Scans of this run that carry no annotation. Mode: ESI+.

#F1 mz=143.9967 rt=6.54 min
| m/z | rel. int. |
|---|---|
| 56.965 | 148 |
| 70.013 | 106 |
| 79.018 | 999 |
| 84.960 | 722 |
| 88.024 | 921 |
| 102.971 | 192 |
| 120.981 | 98 |
| 121.966 | 347 |
| 122.019 | 292 |
| 134.012 | 52 |

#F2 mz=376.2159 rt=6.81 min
| m/z | rel. int. |
|---|---|
| 50.028 | 50 |
| 106.942 | 54 |
| 253.112 | 103 |
| 263.326 | 63 |
| 269.105 | 98 |
| 271.122 | 73 |
| 335.189 | 440 |
| 353.199 | 999 |
| 354.203 | 120 |
| 371.209 | 86 |

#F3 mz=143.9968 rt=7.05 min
| m/z | rel. int. |
|---|---|
| 56.966 | 129 |
| 62.930 | 52 |
| 70.013 | 118 |
| 79.018 | 999 |
| 84.960 | 356 |
| 88.024 | 908 |
| 97.029 | 101 |
| 102.971 | 104 |
| 121.966 | 454 |
| 122.019 | 112 |

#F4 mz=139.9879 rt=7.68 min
| m/z | rel. int. |
|---|---|
| 56.966 | 89 |
| 57.936 | 148 |
| 72.938 | 20 |
| 74.097 | 284 |
| 98.962 | 64 |
| 98.985 | 23 |
| 113.964 | 34 |
| 114.089 | 29 |
| 116.972 | 999 |
| 139.988 | 74 |

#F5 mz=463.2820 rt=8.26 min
| m/z | rel. int. |
|---|---|
| 80.876 | 54 |
| 98.878 | 55 |
| 169.956 | 76 |
| 299.970 | 78 |
| 355.224 | 217 |
| 463.282 | 999 |

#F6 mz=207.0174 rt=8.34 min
| m/z | rel. int. |
|---|---|
| 115.964 | 999 |
| 116.973 | 59 |
| 133.975 | 463 |
| 142.975 | 24 |
| 148.087 | 32 |
| 156.990 | 56 |
| 165.113 | 44 |
| 165.991 | 62 |
| 166.098 | 27 |
| 184.002 | 155 |

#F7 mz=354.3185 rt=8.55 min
| m/z | rel. int. |
|---|---|
| 61.011 | 195 |
| 71.086 | 183 |
| 75.027 | 203 |
| 79.021 | 458 |
| 93.037 | 446 |
| 95.016 | 999 |
| 117.073 | 529 |
| 131.089 | 465 |
| 313.293 | 265 |
| 331.301 | 339 |

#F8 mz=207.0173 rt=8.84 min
| m/z | rel. int. |
|---|---|
| 115.964 | 999 |
| 116.973 | 43 |
| 124.087 | 38 |
| 133.975 | 479 |
| 138.980 | 25 |
| 148.086 | 30 |
| 156.991 | 79 |
| 165.113 | 113 |
| 165.991 | 93 |
| 184.001 | 175 |

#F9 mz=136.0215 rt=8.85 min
| m/z | rel. int. |
|---|---|
| 91.054 | 52 |
| 94.901 | 36 |
| 95.060 | 46 |
| 107.086 | 52 |
| 109.076 | 110 |
| 116.075 | 33 |
| 136.021 | 999 |

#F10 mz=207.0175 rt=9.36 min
| m/z | rel. int. |
|---|---|
| 115.964 | 999 |
| 116.972 | 54 |
| 124.087 | 44 |
| 133.975 | 476 |
| 148.087 | 27 |
| 156.990 | 82 |
| 165.113 | 100 |
| 165.991 | 68 |
| 166.097 | 32 |
| 184.001 | 165 |

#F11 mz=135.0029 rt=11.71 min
| m/z | rel. int. |
|---|---|
| 64.928 | 999 |
| 77.925 | 717 |
| 94.066 | 861 |
| 119.060 | 792 |

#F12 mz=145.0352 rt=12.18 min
| m/z | rel. int. |
|---|---|
| 62.930 | 30 |
| 84.960 | 106 |
| 97.008 | 94 |
| 102.971 | 27 |
| 121.966 | 156 |
| 122.019 | 999 |
| 145.035 | 50 |

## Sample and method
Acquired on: Q Exactive
Run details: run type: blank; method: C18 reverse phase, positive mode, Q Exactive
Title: ONR Primary - Stool and Plasma
Tags: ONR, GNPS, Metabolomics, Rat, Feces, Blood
